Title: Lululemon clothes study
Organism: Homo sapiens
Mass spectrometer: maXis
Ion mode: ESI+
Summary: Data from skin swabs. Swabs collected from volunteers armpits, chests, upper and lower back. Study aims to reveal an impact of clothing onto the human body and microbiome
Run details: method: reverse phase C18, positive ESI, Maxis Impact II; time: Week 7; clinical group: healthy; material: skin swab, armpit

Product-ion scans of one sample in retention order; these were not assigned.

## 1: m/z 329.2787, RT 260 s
85.0271:41 127.0316:17 135.1247:12 144.0981:14 147.0898:11 149.0575:11 149.1304:10 150.1316:12 167.1158:11 167.1441:10 185.1539:11 197.0756:11 198.8128:13 226.0928:9 226.2148:100 226.2508:17 226.2725:10 227.1480:10 227.2177:30 228.2298:11 232.1516:11 255.1896:12 258.8965:13 259.0791:10 260.0481:13 261.0607:10 261.1282:12 269.1731:15 270.1824:12 274.9710:9 276.9161:16 294.8167:10 313.1050:9 319.0993:10 327.1393:10 327.1769:32

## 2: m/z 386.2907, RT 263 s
85.0279:16 91.0533:15 95.0868:17 97.1034:13 101.0558:11 107.0870:13 125.0953:13 133.1021:14 137.1416:19 165.1675:14 181.1218:17 201.1107:15 205.1210:15 205.1638:14 209.1911:12 213.1092:19 225.1176:12 243.1868:19 266.2440:12 284.2663:13 285.1001:13 307.0315:14 307.1362:11 315.1628:13 325.2115:12 333.2039:11 334.8600:11 363.1020:13 367.1814:12 367.2617:12 368.2443:12 370.1410:16 371.0265:13 384.2006:12 384.2729:40 386.2902:100

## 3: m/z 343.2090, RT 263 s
123.1252:19 129.0665:16 162.1359:8 172.0639:17 172.0979:13 211.1109:17 211.1340:18 238.2137:7 274.0570:10 277.0885:11 279.2174:8 280.1600:13 281.1776:15 282.6856:12 293.2083:15 297.1739:13 306.0761:14 307.1920:23 308.9012:14 325.2007:15 325.2330:11 327.2221:8 341.1470:9 341.2052:5 341.2497:24 343.2097:100

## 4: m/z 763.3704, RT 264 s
131.0493:5 181.0523:5 203.0699:5 258.1122:4 297.2462:6 298.9929:6 310.1768:5 360.1924:5 365.2419:5 384.0509:7 391.1631:5 412.1911:5 435.1852:6 451.2209:5 460.9943:6 461.9783:5 475.8378:6 484.1317:5 490.2504:5 503.1389:5 503.1791:6 510.2395:6 551.2429:5 579.1025:5 601.9725:5 647.3480:5 675.3142:5 728.3793:6 731.3383:5 733.2407:6 741.3464:5 743.3865:5 743.4246:5 750.9421:9 760.4481:5 763.3711:100

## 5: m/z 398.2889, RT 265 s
93.0568:21 95.0861:21 99.0797:13 109.1017:15 122.1131:18 136.0826:19 147.0718:19 157.0842:19 191.1859:19 193.1176:16 195.1932:13 205.1297:18 210.1977:16 223.0965:13 224.1328:13 259.1595:20 279.1611:17 289.1815:15 307.1643:17 308.1668:17 311.8696:21 313.1405:18 324.0527:12 324.2392:18 327.2043:15 357.2442:16 360.1824:13 366.1940:17 377.1433:18 380.2047:16 380.2591:13 381.1334:22 382.2656:13 385.0976:17 396.1948:18 398.2907:100

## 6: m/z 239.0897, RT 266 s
83.0282:21 134.0136:14 163.0781:13 174.0629:20 193.1258:16 239.0886:100

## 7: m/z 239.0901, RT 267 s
109.1121:19 150.8329:9 154.9797:19 164.0179:28 168.1344:20 221.0784:13 221.1495:15 231.0335:20 239.0886:100

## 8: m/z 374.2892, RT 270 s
85.0289:6 95.0808:6 125.0907:9 127.0180:6 142.1254:8 151.1458:6 164.1222:8 175.1046:8 185.1262:5 187.0768:6 195.1743:9 196.1762:9 204.1209:8 215.1810:7 219.1723:6 225.1443:7 231.0663:6 235.1742:8 253.0845:8 267.1902:7 268.2589:7 270.2392:7 279.0840:6 279.2252:7 289.1607:7 292.2335:8 297.1975:6 297.2499:6 299.1956:6 329.1555:5 345.1004:6 354.2708:6 355.2514:9 357.1946:5 372.1855:6 374.2896:100

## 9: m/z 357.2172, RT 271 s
105.0546:12 123.0811:10 133.0793:10 139.0346:18 139.0528:70 140.0676:15 141.0900:11 160.0709:9 160.0976:39 161.0981:16 163.0680:15 183.1727:10 184.0713:11 203.1465:13 219.1737:100 219.2007:12 220.1024:16 220.1459:14 220.1750:15 221.1887:15 239.1739:12 240.2345:12 249.0963:13 251.0583:10 257.2011:13 291.8972:16 293.1744:10 301.1974:11 308.8525:10 310.8611:12 311.1526:18 321.1698:12 339.2146:15 355.1770:11 355.2108:21 357.2191:14

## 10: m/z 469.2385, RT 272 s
97.0308:58 112.1176:41 133.0640:94 134.0713:42 158.0766:41 163.1113:39 164.1047:48 189.0626:41 189.1147:42 193.0484:47 225.1118:42 230.1958:44 234.0795:56 239.1061:47 253.1008:48 260.1543:39 264.0975:55 266.0363:42 267.1549:39 272.1418:59 273.2336:38 290.8502:45 302.2663:48 319.1168:47 319.2027:39 348.1934:55 413.1864:38 433.1479:47 447.9105:55 449.7711:55 452.3257:38 453.2876:55 467.2364:50 467.2503:64 467.3089:45 469.2398:100

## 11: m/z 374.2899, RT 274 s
85.0315:7 97.1034:4 103.0394:3 113.0606:6 123.1164:4 139.1123:3 140.1170:4 144.1101:3 145.0481:8 146.0338:4 146.0530:3 151.8249:5 157.0541:4 159.1148:3 177.1611:4 195.0679:5 195.1739:3 197.0253:4 199.0993:4 204.1268:4 206.1576:3 207.0765:5 209.1882:4 213.1877:5 256.1895:3 263.0788:3 297.2103:4 303.1253:3 315.1522:3 329.1739:4 335.1152:4 339.1043:3 356.2622:3 357.0219:4 372.2420:13 374.2893:100

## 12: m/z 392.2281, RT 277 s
97.8703:6 113.0604:100 113.0855:6 114.0617:19 240.2654:5 262.2141:2 289.1613:5 307.1190:3 319.6832:5 322.0519:2 353.1869:3 364.7549:4 375.1946:8 382.2500:6

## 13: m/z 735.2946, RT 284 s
123.0016:29 133.0471:24 147.1116:22 187.1523:39 199.0208:26 201.0911:26 257.1629:37 271.0916:28 288.2912:28 293.0756:31 317.1390:23 319.2028:22 347.3987:30 357.1277:37 389.6679:26 393.2140:24 456.7243:26 460.7294:23 461.3195:28 470.2523:42 478.1910:28 488.7694:23 492.2457:25 506.2768:26 507.2747:24 511.6937:23 519.2534:33 659.2283:25 671.4176:35 677.4300:28 678.4712:27 685.2817:25 691.1957:26 712.9243:24 713.3550:30 735.2969:100

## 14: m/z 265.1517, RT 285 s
142.0046:62 158.0566:71 165.1267:59 168.0156:71 179.1068:77 180.0702:70 200.0672:52 204.1155:61 208.1240:57 213.1617:91 217.1263:100 224.1477:57 233.0964:62 236.1423:70 245.1354:62 246.1380:52 250.0936:52 253.1895:52 254.1461:98 255.1643:70 256.1259:64 262.1012:52 263.1465:80

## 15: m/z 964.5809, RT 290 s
178.0637:18 214.2186:23 215.1786:23 223.0966:22 250.2498:20 251.1278:26 251.2426:18 260.2308:19 280.2588:45 298.2718:35 312.1160:19 316.2856:100 317.2703:19 339.2661:18 365.2725:26 404.1768:32 414.2991:20 425.1201:24 426.2459:19 437.2527:22 469.8016:34 470.2636:26 488.2861:19 494.2913:29 510.2353:18 561.7476:18 575.3087:18 621.3978:18 687.4418:21 696.1840:19 704.5584:25 730.2297:27 751.8978:22 869.3007:32 911.9939:22 964.5812:50

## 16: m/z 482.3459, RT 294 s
99.0799:25 109.0290:18 119.0866:15 183.0355:15 197.0481:15 209.1541:15 215.1837:25 243.2103:14 273.0842:19 277.0957:18 297.1745:15 301.1001:29 306.9031:15 324.2181:15 333.1429:14 375.0969:15 385.2193:18 403.2008:19 412.9886:15 416.3586:15 427.1595:22 433.1650:18 445.2766:17 448.2736:18 455.2747:15 463.1740:20 467.1598:18 479.2155:18 479.2504:14 479.3070:15 479.7182:17 480.1052:15 480.1838:22 480.3103:15 480.4195:15 482.3518:100

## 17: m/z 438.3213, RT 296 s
85.0311:6 99.0805:13 117.0652:6 121.0996:6 135.1155:7 137.0950:5 139.0747:6 141.1302:7 143.0863:8 143.1078:6 144.1006:5 145.1057:7 146.1012:6 147.0850:8 151.1118:5 153.1283:7 163.1119:8 167.1468:7 169.1222:10 181.1219:6 192.0728:6 195.0652:6 213.1180:6 217.1107:6 219.0871:6 237.1454:6 239.0414:7 301.8266:7 309.1709:6 319.1314:10 322.0410:5 335.9689:9 358.0576:5 389.8367:6 410.6601:6 438.3200:100

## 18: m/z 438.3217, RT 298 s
97.0681:8 144.1030:7 149.0916:8 179.1414:8 180.1450:8 184.0712:10 189.1255:10 191.9514:7 195.1431:8 211.0589:7 213.1093:9 217.1900:8 219.2050:9 223.0548:11 225.0818:8 241.1984:8 249.0585:8 249.1465:8 249.2251:10 253.1292:10 262.8916:9 269.1832:10 291.1184:8 295.2272:7 297.2117:7 320.2744:9 333.1750:10 346.1820:7 354.2505:9 383.2044:9 396.1493:7 407.0240:8 407.1618:30 436.2701:10 436.3048:19 438.3219:100

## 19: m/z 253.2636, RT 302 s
101.0598:8 161.0600:8 165.0191:7 176.9278:5 181.1566:5 196.2046:5 203.0186:8 216.9346:6 217.1928:7 218.1300:11 219.2020:3 223.1290:8 245.0549:6 253.2635:100

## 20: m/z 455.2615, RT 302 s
95.0867:9 137.1299:10 147.0825:8 151.0774:11 171.1065:8 177.1610:7 182.0933:7 209.1882:7 215.1754:7 217.1459:7 219.2108:7 222.1514:9 239.1290:34 240.0861:8 240.1311:11 256.1161:7 269.2190:7 293.2526:9 295.1489:12 296.1653:8 311.9749:8 316.6777:10 336.3083:10 338.3822:9 345.2191:8 352.2553:7 363.3563:9 376.3621:7 378.8310:9 383.2509:8 408.2300:7 427.2491:9 438.3312:10 439.2740:7 442.8290:8 455.2595:100

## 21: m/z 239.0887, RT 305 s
99.0638:15 159.1148:22 165.0524:14 177.1425:15 185.1048:18 218.9809:7 228.1486:23 239.0891:100

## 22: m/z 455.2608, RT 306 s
123.0789:14 123.1143:32 135.1179:17 157.0492:20 173.0058:10 199.0208:11 207.0480:15 227.1332:18 235.1319:12 239.1239:14 269.1703:12 311.0859:12 322.2807:12 327.1395:15 330.1830:13 331.2369:20 344.2175:12 346.1674:14 354.3331:16 359.2004:14 409.1765:16 414.1625:14 420.2518:11 423.1677:10 424.1022:16 431.2931:9 435.5177:16 436.1912:14 436.2703:15 436.3285:11 437.2566:15 438.3275:11 440.2015:16 447.2322:14 453.1888:20 455.2623:100

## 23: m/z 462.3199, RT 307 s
99.0738:19 126.0997:11 134.0966:14 144.0911:12 157.0492:16 169.0938:11 169.1274:14 171.0650:16 191.1054:14 227.1332:12 241.1954:14 243.1199:16 261.1123:20 268.9939:14 285.0278:14 289.0123:13 298.2531:15 329.1995:17 375.0925:13 387.1991:15 397.2561:15 397.3156:11 403.1683:11 403.2474:24 405.2583:12 417.1996:13 418.2497:12 418.6530:12 433.7325:12 438.8447:13 442.2722:16 446.8827:16 450.7092:14 459.3454:13 460.3703:20 462.3206:100

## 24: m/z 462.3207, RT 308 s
105.0690:14 118.0565:13 124.0487:16 125.0980:27 131.0882:18 142.0665:13 145.0850:13 147.0780:13 173.1369:17 189.1136:37 217.1411:13 219.1759:14 225.1121:15 227.0825:15 227.1308:41 233.1545:17 241.1400:15 245.1062:15 245.1381:35 273.0957:13 273.1722:30 274.1828:24 275.1234:22 290.8913:13 314.1778:17 322.8640:23 331.8646:13 380.1703:13 398.2376:23 403.2512:18 403.4447:16 443.1234:20 443.2661:24 444.2467:27 459.3289:14 462.3230:100

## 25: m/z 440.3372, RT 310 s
85.0309:7 91.0545:6 95.0480:7 95.0869:6 99.0818:7 130.0482:6 144.0911:6 145.1017:8 147.1033:6 155.0765:8 163.1520:8 165.1305:7 170.0534:7 227.0553:8 231.1063:6 233.1938:7 244.2049:6 261.2283:10 279.2344:7 280.2385:9 328.8817:7 338.2654:6 338.3039:13 353.1721:7 355.1209:6 383.8521:6 393.1351:8 405.2144:9 416.2201:7 422.2221:8 424.2870:6 437.1861:9 437.9942:6 438.1962:57 438.3216:21 440.3373:100

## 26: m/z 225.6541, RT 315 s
95.0848:31 149.1353:16 160.0330:15 167.9974:23 169.0936:22 184.2058:14 191.1906:13 202.0975:25 202.9760:26 204.0215:14 205.1404:77 205.1723:14 206.1524:25 206.7671:14 207.1195:18 209.1853:17 214.1453:100 215.1461:22 216.1317:29 223.1507:88

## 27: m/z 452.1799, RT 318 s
121.0942:9 127.0722:7 155.0730:12 161.0425:8 166.9976:11 181.0577:7 181.0854:11 201.1617:8 207.0538:7 208.0580:7 217.1080:7 230.0841:7 236.0856:9 241.0594:8 251.0842:13 254.8305:7 261.1356:7 273.0632:9 273.0973:7 274.0738:7 289.1038:7 291.0761:8 322.1108:11 323.1895:7 324.2178:7 327.1681:8 361.1145:17 364.1277:8 373.1705:9 379.1300:7 386.2162:8 409.2831:7 430.1646:9 430.6777:18 431.1732:9 452.1808:100

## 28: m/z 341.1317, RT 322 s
85.1007:16 107.0807:21 130.0550:20 136.9237:20 172.9432:25 181.0496:18 184.1065:16 189.1284:15 190.9518:43 197.0758:30 199.1022:32 208.9543:26 208.9644:19 209.1768:25 239.0415:14 240.2366:49 246.9041:19 248.1982:17 249.2283:20 293.2529:16 307.1451:25 308.2962:51 323.0927:14 323.1225:13 325.2065:17 325.2656:14 339.1082:34 339.2502:25 341.1339:100

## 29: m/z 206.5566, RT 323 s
105.0355:100 106.0395:40 160.9946:40 166.0621:36 179.0029:38 195.0499:44 204.0587:59

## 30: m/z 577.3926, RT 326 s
129.0916:8 131.1155:9 142.9374:9 165.1396:8 183.1404:9 194.1346:9 195.1265:10 198.0667:11 227.1243:9 229.1456:11 261.2250:13 311.1268:43 311.2827:11 315.1241:11 319.0854:8 321.2090:12 326.0096:9 329.1289:8 330.2048:9 335.0681:8 337.0927:9 338.1189:8 339.2184:10 364.1277:12 367.1055:9 371.9827:9 388.6544:12 393.2377:9 401.2314:8 408.6853:9 411.3669:10 417.2282:9 558.2930:12 559.2910:10 575.8389:11 577.3937:100
